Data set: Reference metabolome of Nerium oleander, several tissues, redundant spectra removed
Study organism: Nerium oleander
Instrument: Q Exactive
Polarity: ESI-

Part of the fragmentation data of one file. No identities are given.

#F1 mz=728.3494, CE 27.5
# M/Z|INTENSITY
61.9882|100

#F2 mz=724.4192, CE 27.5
# M/Z|INTENSITY
78.9588|25
122.9852|4
152.9959|13
171.1030|7
207.1022|4
239.1292|13
277.2171|100
724.4189|23

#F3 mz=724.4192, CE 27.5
# M/Z|INTENSITY
78.9588|25
122.9852|4
152.9959|13
171.1030|7
207.1022|4
239.1292|13
277.2171|100
724.4189|23

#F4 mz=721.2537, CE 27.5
# M/Z|INTENSITY
120.9965|100
191.0562|8

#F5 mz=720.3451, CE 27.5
# M/Z|INTENSITY
61.9883|100

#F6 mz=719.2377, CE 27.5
# M/Z|INTENSITY
120.9963|100

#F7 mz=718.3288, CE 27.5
# M/Z|INTENSITY
61.9883|100

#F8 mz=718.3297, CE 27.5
# M/Z|INTENSITY
61.9882|100
209.1180|6

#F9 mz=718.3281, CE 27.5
# M/Z|INTENSITY
61.9882|100

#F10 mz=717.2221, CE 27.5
# M/Z|INTENSITY
120.9963|100
409.3109|7
427.3213|6
457.3320|12
519.3323|5

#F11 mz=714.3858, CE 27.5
# M/Z|INTENSITY
61.9882|100
85.0294|4
93.0342|5
161.0240|4
191.0560|38
207.1022|4
281.2485|11
282.2519|6
651.3792|5

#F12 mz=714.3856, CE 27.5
# M/Z|INTENSITY
61.9882|100

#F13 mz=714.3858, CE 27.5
# M/Z|INTENSITY
61.9883|100
191.0564|5

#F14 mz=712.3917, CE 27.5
# M/Z|INTENSITY
61.9882|100

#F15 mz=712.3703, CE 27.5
# M/Z|INTENSITY
61.9883|100
121.0296|5
133.0294|18
135.0453|10
145.0292|6
161.0243|75
649.3751|72
652.3937|6

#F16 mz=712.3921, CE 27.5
# M/Z|INTENSITY
61.9883|100

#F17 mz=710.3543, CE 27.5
# M/Z|INTENSITY
61.9882|100
133.0294|9
135.0449|5
161.0241|37
191.0565|5
647.3583|34

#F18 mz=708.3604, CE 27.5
# M/Z|INTENSITY
61.9882|100
191.0562|4

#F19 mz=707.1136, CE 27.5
# M/Z|INTENSITY
96.9600|100
191.0560|16

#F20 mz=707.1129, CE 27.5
# M/Z|INTENSITY
96.9599|100
191.0560|17
266.0581|5
294.0533|10
338.0435|7
353.0665|48
515.1185|9

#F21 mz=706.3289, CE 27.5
# M/Z|INTENSITY
61.9883|100
183.1388|10
209.1185|9
674.3478|9

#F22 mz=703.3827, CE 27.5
# M/Z|INTENSITY
168.8266|86
272.1928|85
361.3011|100
392.0648|87
573.0624|94

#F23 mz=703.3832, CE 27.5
# M/Z|INTENSITY
74.0669|67
132.8377|87
147.0415|100
181.9397|84
184.8158|73
536.9647|84
570.4183|95
618.2684|88

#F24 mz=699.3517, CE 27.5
# M/Z|INTENSITY
191.0553|7
427.3228|8
483.3114|11
489.3229|7
501.3221|100
502.3276|5
699.3521|29

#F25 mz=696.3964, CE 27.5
# M/Z|INTENSITY
61.9883|100

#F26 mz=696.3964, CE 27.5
# M/Z|INTENSITY
61.9883|100

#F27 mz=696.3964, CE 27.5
# M/Z|INTENSITY
61.9882|100

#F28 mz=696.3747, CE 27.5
# M/Z|INTENSITY
61.9882|100

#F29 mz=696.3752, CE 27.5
# M/Z|INTENSITY
61.9883|100

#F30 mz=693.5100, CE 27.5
# M/Z|INTENSITY
221.1547|100
471.3482|27
